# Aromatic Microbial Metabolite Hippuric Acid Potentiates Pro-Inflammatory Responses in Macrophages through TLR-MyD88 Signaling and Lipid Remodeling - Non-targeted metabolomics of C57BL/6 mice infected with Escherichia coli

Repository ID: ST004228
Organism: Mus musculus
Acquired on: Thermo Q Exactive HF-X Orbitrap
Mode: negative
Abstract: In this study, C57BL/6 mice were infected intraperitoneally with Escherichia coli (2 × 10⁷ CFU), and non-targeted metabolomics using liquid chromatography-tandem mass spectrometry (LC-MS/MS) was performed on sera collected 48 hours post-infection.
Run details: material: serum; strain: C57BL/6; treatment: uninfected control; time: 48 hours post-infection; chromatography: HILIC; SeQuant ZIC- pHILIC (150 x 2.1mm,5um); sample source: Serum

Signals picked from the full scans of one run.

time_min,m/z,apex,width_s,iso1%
9.11,292.0586,3.4e5,12,-
9.11,244.9872,2.4e5,11,-
9.12,101.0244,2.6e6,11,-
9.12,145.0591,1.7e6,4,8
9.12,131.0008,6.1e5,7,-
9.12,145.0693,4.3e5,7,-
9.12,145.0673,3.9e5,10,-
9.14,147.0490,4.2e6,10,2
9.14,174.9567,2.1e6,20,-
9.14,263.0092,1.7e6,10,-
9.14,146.0416,4.3e5,7,-
9.14,284.9911,2.8e5,8,-
9.14,145.0748,2.8e5,9,-
9.14,327.0131,2.5e5,11,-
9.16,129.0193,2.5e6,9,-
9.16,143.1079,1.7e6,16,-
9.16,314.0972,1.4e6,8,14
9.16,146.0492,6.0e5,6,-
9.16,188.1041,5.7e5,9,-
9.16,348.0349,3.9e5,8,-
9.16,146.0509,2.5e5,4,-
9.16,320.1107,2.5e5,8,-
9.16,146.0314,2.3e5,9,-
9.18,84.0091,3.0e6,10,-
9.18,151.0626,9.8e5,9,-
9.18,107.0665,6.9e5,9,-
9.18,134.0491,5.3e5,9,-
9.18,151.0562,4.6e5,9,-
9.18,245.9712,2.8e5,8,-
9.18,336.0790,2.6e5,8,-
9.18,660.2941,2.5e5,10,59
9.18,252.0185,2.5e5,9,-
9.20,93.0346,3.6e6,13,-
9.20,87.0088,1.9e6,11,-
9.20,315.0812,6.2e5,7,-
9.20,168.0278,5.1e5,8,-
9.20,336.8986,4.5e5,17,30
9.20,240.0008,4.2e5,9,-
9.20,103.0530,2.9e5,9,-
9.22,128.0354,4.6e6,7,-
9.22,91.0221,2.1e6,4,-
9.22,236.9294,1.3e6,3,-
9.22,247.0937,1.2e6,9,8
9.22,78.9590,1.0e6,4,-
9.22,113.0356,4.6e5,9,-
9.22,320.0112,4.1e5,6,-
9.22,204.0514,4.0e5,8,-
9.22,261.0729,3.0e5,8,-
9.22,245.0126,2.4e5,10,-
9.22,200.0565,2.4e5,9,-
9.24,143.1077,1.8e6,14,-
9.24,261.0382,1.0e6,6,-
9.24,227.0440,6.5e5,8,-
9.24,167.0210,3.8e5,6,-
9.24,250.0100,3.6e5,7,-
9.24,114.0196,2.8e5,11,-
9.24,132.0495,2.7e5,8,-
9.25,78.9591,4.7e6,3,-
9.25,194.9059,2.5e6,8,-
9.25,228.0280,8.4e5,6,-
9.25,272.8834,4.8e5,8,-
9.25,195.9059,4.1e5,8,-
9.27,191.0198,3.1e6,9,-
9.27,193.0354,6.3e5,16,-
9.27,213.0283,3.3e5,7,-
9.29,340.9031,7.6e5,15,16
9.29,260.0235,6.9e5,11,-
9.29,262.9258,3.7e5,14,-
9.29,597.6019,2.9e5,11,88
9.29,273.0019,2.4e5,11,-
9.31,896.9066,7.1e5,11,121
9.31,162.8894,2.9e5,10,-
9.31,418.8807,2.8e5,17,-
9.33,91.0221,2.2e6,19,-
9.33,101.0607,1.4e6,6,-
9.33,326.8973,8.2e5,10,11
9.33,140.9415,6.8e5,7,-
9.33,224.9203,5.0e5,10,-
9.33,160.9489,3.9e5,15,-
9.33,194.8793,3.9e5,10,-
9.33,248.9200,2.7e5,9,-
9.35,282.8904,4.5e6,10,-
9.35,204.9129,4.4e6,8,-
9.35,286.8950,3.3e6,7,-
9.35,244.9387,2.3e6,8,-
9.35,89.0244,1.8e6,8,-
9.35,184.9386,1.6e6,7,-
9.35,76.9701,9.8e5,25,-
9.35,223.9231,7.3e5,10,-
9.35,240.9342,7.3e5,10,-
9.35,258.8773,7.0e5,11,-
9.35,181.9002,6.0e5,11,-
9.35,292.0628,5.2e5,14,-
9.35,346.8618,4.2e5,7,-
9.35,266.9207,3.9e5,8,-
9.35,262.9160,2.9e5,12,-
9.35,364.8722,2.8e5,8,-
9.35,350.8666,2.8e5,5,-
9.37,147.0299,3.5e6,10,-
9.37,160.0615,3.1e6,6,6
9.37,360.8678,5.7e5,10,20
9.39,87.0451,1.1e6,9,-
9.39,140.9415,6.9e5,7,-
9.39,159.9516,5.8e5,14,-
9.39,300.9009,5.8e5,11,-
9.39,283.8900,3.3e5,10,33
9.39,318.9114,3.3e5,11,-
9.39,284.8872,2.6e5,10,-
9.40,214.0487,4.9e6,8,5
9.40,93.0346,3.7e6,14,-
9.40,84.0091,3.2e6,12,-
9.40,138.0196,3.1e6,6,-
9.40,132.0301,2.5e6,3,-
9.40,115.0400,1.9e6,8,5
9.40,157.1234,1.5e6,21,-
9.40,258.9919,3.6e5,16,-
9.40,242.0437,3.0e5,7,-
9.42,130.0509,8.0e5,9,-
9.42,241.0120,6.6e5,8,-
9.42,282.9682,3.2e5,7,-
9.44,147.0299,4.4e6,5,-
9.44,74.0247,1.8e6,6,-
9.44,296.8962,1.3e6,16,-
9.44,314.9069,1.3e6,9,-
9.44,332.9175,1.2e6,8,16
9.44,87.0452,1.1e6,18,-
9.44,75.0088,8.5e5,28,-
9.44,283.1049,7.8e5,8,-
9.44,237.9291,7.4e5,16,-
9.44,186.0173,6.0e5,7,-
9.44,259.0130,5.7e5,10,-
9.44,273.0383,4.9e5,8,-
9.44,238.9263,4.7e5,17,-
9.44,218.9188,3.5e5,16,-
9.44,423.0913,3.3e5,16,-
9.44,392.8844,2.9e5,9,-
9.44,374.8737,2.8e5,16,-
9.46,224.0235,3.1e6,3,-
9.46,171.0064,2.7e6,3,-
9.46,131.0350,1.2e6,9,-
9.46,225.0995,1.0e6,8,12
9.46,254.9401,8.4e5,8,-
9.46,300.0491,7.3e5,8,11
9.46,410.8948,4.1e5,9,-
9.46,214.0124,3.8e5,8,-
9.46,285.9866,2.9e5,8,-
9.46,327.1378,2.6e5,11,-
9.46,100.0404,2.5e5,80,-
9.48,408.9234,1.9e6,9,31
9.48,143.1077,1.8e6,7,-
9.48,108.0424,1.0e6,9,-
9.48,124.0073,1.0e6,6,-
9.48,174.0881,8.9e5,7,-
9.48,173.0090,4.3e5,5,-
9.48,254.0342,4.3e5,9,-
9.48,278.0007,3.7e5,8,-
9.48,176.0565,3.2e5,8,-
9.50,545.5675,3.1e6,11,80
9.50,409.1742,1.5e6,9,-
9.50,142.0509,9.6e5,15,-
9.50,382.1008,7.7e5,8,17
9.50,92.0475,5.0e5,15,-
9.50,90.9858,2.9e5,9,-
9.50,829.8467,2.8e5,9,114
9.50,409.6754,2.6e5,11,-
9.50,261.0288,2.5e5,9,-
9.50,305.9957,2.4e5,16,-
9.52,136.0436,3.2e6,11,-
9.52,133.0272,2.9e6,12,5
9.52,131.0826,2.9e6,3,-
9.52,117.0193,2.4e6,3,-
9.52,88.0404,2.3e6,11,3
9.52,76.9701,9.3e5,21,-
9.52,326.9372,4.4e5,10,-
9.52,252.9886,3.2e5,8,-
9.52,198.9544,2.6e5,34,-
9.54,93.0346,3.3e6,5,-
9.54,124.0073,1.2e6,5,-
9.54,205.9606,8.8e5,11,-
9.54,156.0303,4.4e5,9,-
9.56,326.9612,9.2e5,9,9
9.56,172.0098,7.0e5,8,-
9.56,212.9628,6.8e5,8,-
9.56,194.0129,6.7e5,9,-
9.56,304.0441,5.3e5,7,-
9.56,511.8843,4.9e5,10,113
9.56,115.0037,4.2e5,16,-
9.56,207.9560,4.0e5,9,-
9.56,270.9320,3.6e5,8,-
9.56,136.0373,2.8e5,10,-
9.57,248.9839,1.7e6,9,-
9.57,103.0037,1.6e6,11,-
9.57,768.3318,1.5e6,10,85
9.57,343.0203,6.0e5,7,-
9.57,363.0460,3.7e5,9,-
9.57,334.9471,2.7e5,9,-
9.57,383.9123,2.5e5,11,-
9.59,91.0221,2.3e6,18,-
9.59,174.9567,2.1e6,16,-
9.59,89.0245,1.5e6,3,-
9.59,115.0765,1.3e6,14,-
9.59,346.1023,8.0e5,8,12
9.59,111.0087,7.2e5,11,-
9.59,446.1185,6.4e5,7,-
9.59,256.0706,5.9e5,12,9
9.61,368.0842,3.3e5,9,-
9.61,383.6614,3.2e5,9,34
9.63,93.0346,3.4e6,8,-
9.63,73.0295,2.8e6,6,3
9.63,349.1843,1.8e6,8,17
9.63,203.0675,1.7e6,9,12
9.63,296.0865,7.4e5,9,13
9.63,185.0568,7.4e5,9,-
9.63,256.0940,4.7e5,9,-
9.63,175.0855,3.1e5,9,-
9.65,371.1662,9.9e5,8,13
9.67,229.0120,2.4e6,8,6
9.67,99.0088,1.9e6,7,4
9.67,89.0244,1.3e6,7,-
9.67,193.0354,1.3e6,4,-
9.67,303.1312,1.0e6,8,12
9.69,168.9908,2.1e6,4,-
9.69,196.0704,9.4e5,11,-
9.71,348.0538,3.4e5,10,-
9.71,344.0867,2.5e5,6,-
9.72,99.0088,1.7e6,7,5
9.72,253.0502,1.6e6,9,7
9.72,300.0492,3.9e5,9,-
9.72,117.0092,2.7e5,9,-
9.74,96.9697,4.2e6,14,-
9.74,84.0091,3.5e6,27,-
9.74,168.9908,2.9e6,6,-
9.74,251.0038,1.8e6,8,6
9.74,246.9683,1.4e6,8,-
9.74,324.9456,8.3e5,8,-
9.74,170.9970,6.0e5,41,-
9.74,258.0385,4.9e5,9,-
9.74,406.9586,4.7e5,9,12
9.74,174.0521,3.6e5,9,-
9.74,174.9470,3.2e5,9,-
9.74,317.0282,2.9e5,6,-
9.74,341.1090,2.8e5,14,-
9.74,342.9562,2.7e5,7,-
9.76,129.0194,4.4e6,8,4
9.76,328.9812,2.5e6,9,-
9.76,261.0076,1.5e6,10,7
9.76,272.8835,1.2e6,24,-
9.76,103.0401,6.3e5,10,-
9.76,327.9848,5.9e5,9,-
9.76,250.0074,3.9e5,9,-
9.76,171.0412,3.0e5,8,-
9.76,268.0863,2.6e5,10,-
9.78,230.9970,7.4e5,10,12
9.80,194.9059,4.8e6,16,-
9.80,172.9580,2.2e6,11,-
9.80,115.0764,1.3e6,7,-
9.80,101.0608,1.2e6,19,-
9.80,76.9701,8.9e5,7,-
9.80,336.8987,5.0e5,25,22
9.80,258.9212,3.6e5,25,-
9.80,198.9544,2.9e5,24,-
9.80,210.0286,2.9e5,8,-
9.80,154.9474,2.8e5,14,-
9.82,193.0355,4.3e6,11,6
9.82,138.0197,2.9e6,14,-
9.82,174.9567,2.4e6,17,-
9.82,233.0781,1.5e6,8,9
9.82,179.0562,9.7e5,9,-
9.82,177.0405,3.6e5,20,-
9.82,122.0248,3.1e5,24,-
9.82,232.9249,2.8e5,12,-
9.84,116.9286,2.7e6,10,-
9.84,166.0146,6.2e5,10,-
9.84,250.9467,4.0e5,10,-
9.84,243.0238,2.6e5,10,-
9.86,247.0310,2.3e6,10,-
9.86,101.0608,1.3e6,53,-
9.86,260.9987,6.7e5,10,-
9.86,374.9867,2.7e5,16,-
9.86,269.0130,2.4e5,10,-
9.89,157.1234,1.4e6,11,-
9.89,156.9461,6.2e5,9,-
9.91,138.0197,2.8e6,9,-
9.91,105.0378,1.7e6,10,-
9.91,227.9370,1.1e6,9,-
9.91,145.0105,7.0e5,6,-
9.91,344.9760,5.2e5,10,12
9.91,152.0353,4.4e5,265,-
9.91,313.0181,3.4e5,8,-
9.91,149.0276,3.2e5,10,-
9.91,355.9481,3.0e5,8,-
9.91,145.0283,2.8e5,9,-
9.93,166.9962,1.0e6,9,-
9.93,87.0452,1.0e6,41,3
9.93,244.9396,7.1e5,10,-
9.93,318.9796,4.0e5,14,-
9.93,422.9537,3.2e5,9,17
9.93,200.9498,2.7e5,9,-
9.95,229.0120,3.1e6,15,5
9.95,157.1234,1.3e6,6,-
9.95,78.9591,5.8e5,9,-
9.97,91.0221,2.2e6,14,-
9.97,75.0088,7.9e5,43,-
9.99,96.9697,3.2e6,8,-
9.99,73.0295,7.3e5,73,-
9.99,260.0889,5.7e5,10,10
10.01,194.9060,4.9e6,9,-
10.01,116.9286,3.2e6,9,-
10.01,117.9286,3.0e5,23,-
10.03,199.9694,3.5e6,3,-
10.03,179.0562,3.1e6,3,-
10.03,174.9471,2.0e6,3,-
10.03,133.0143,1.8e6,5,-
10.03,195.9059,7.6e5,26,-
10.03,312.1092,6.6e5,8,16
10.03,143.9158,6.4e5,11,-
10.03,361.0076,5.9e5,5,-
10.03,306.9895,4.5e5,10,-
10.03,158.9521,3.9e5,6,-
10.03,236.9295,3.7e5,5,-
10.03,234.9237,3.6e5,33,-
10.03,355.0885,2.7e5,8,-
10.03,217.9893,2.6e5,5,-
10.04,93.0346,3.1e6,6,-
10.04,140.0119,2.8e6,9,2
10.04,333.0596,1.8e6,6,8
10.04,252.9245,1.6e6,6,-
10.04,234.9139,1.1e6,6,-
10.04,312.8914,6.8e5,6,-
10.04,330.9019,5.3e5,5,-
10.04,424.0496,3.4e5,8,16
10.04,283.0300,3.1e5,6,-
10.06,135.0299,1.2e6,10,-
10.06,277.0332,5.5e5,7,-
10.06,237.9889,3.5e5,7,-
10.06,207.0147,2.9e5,9,-
10.08,254.9135,5.0e6,7,-
10.08,314.8804,1.4e6,7,-
10.08,274.8725,1.3e6,6,-
10.08,326.9890,6.5e5,7,-
10.08,308.0577,4.1e5,49,-
10.08,296.8696,3.6e5,6,-
10.08,255.9130,2.6e5,8,-
10.08,285.0191,2.5e5,7,-
10.08,265.1481,2.4e5,15,-
10.10,179.0562,4.6e6,6,6
10.10,174.9567,4.0e6,15,-
10.10,115.0036,1.7e6,3,-
10.10,236.9029,1.7e6,8,-
10.10,197.8951,8.5e5,7,11
10.10,178.8844,6.1e5,9,-
10.10,394.8466,5.6e5,7,-
10.10,467.0917,4.0e5,9,-
10.10,352.8904,3.2e5,7,-
10.10,356.8619,3.0e5,39,-
10.10,354.8388,2.9e5,5,-
10.10,198.9180,2.6e5,15,-
10.12,334.8799,3.4e6,8,5
10.12,157.1234,1.4e6,26,-
10.12,115.0764,1.2e6,28,-
10.12,474.8131,4.0e5,6,-
10.12,158.9253,3.6e5,10,-
10.14,292.9237,4.8e6,8,-
10.14,414.8464,3.0e6,9,5
10.14,91.0221,2.1e6,10,-
10.14,216.9286,1.5e6,15,-
10.14,512.8235,1.4e6,9,-
10.14,314.9057,1.1e6,12,-
10.14,390.9007,8.4e5,7,-
10.14,412.8826,6.8e5,12,-
10.14,76.9701,5.8e5,16,-
10.14,610.8007,3.4e5,8,-
10.14,316.8692,3.3e5,10,-
10.14,196.9508,2.9e5,9,-
10.16,93.0346,3.1e6,6,-
10.16,133.0256,5.8e5,5,-
10.16,436.8283,4.1e5,8,-
10.16,412.8703,2.9e5,12,-
10.16,133.0003,2.3e5,11,-
10.18,133.0103,1.0e6,10,-
10.18,238.9771,7.9e5,8,-
10.20,72.9930,4.0e5,5,-
10.21,89.0244,3.6e6,7,3
10.21,275.0218,3.5e6,8,11
10.21,230.9917,2.4e6,10,3
10.21,71.0138,7.8e5,7,-
10.21,274.0254,7.8e5,8,-
10.21,96.9772,4.7e5,11,-
10.21,331.9479,4.1e5,10,-
10.21,252.9732,3.4e5,8,-
10.21,205.0354,2.9e5,31,-
10.21,166.0511,2.4e5,12,-
10.23,308.9921,6.0e5,7,-
10.23,133.4620,4.8e5,7,-
10.23,132.5687,4.7e5,7,-
10.23,386.9696,2.9e5,8,-
10.25,93.0346,3.2e6,8,-
10.25,138.0196,3.0e6,11,-
10.25,133.0174,2.3e6,8,5
10.25,143.1078,1.8e6,44,-
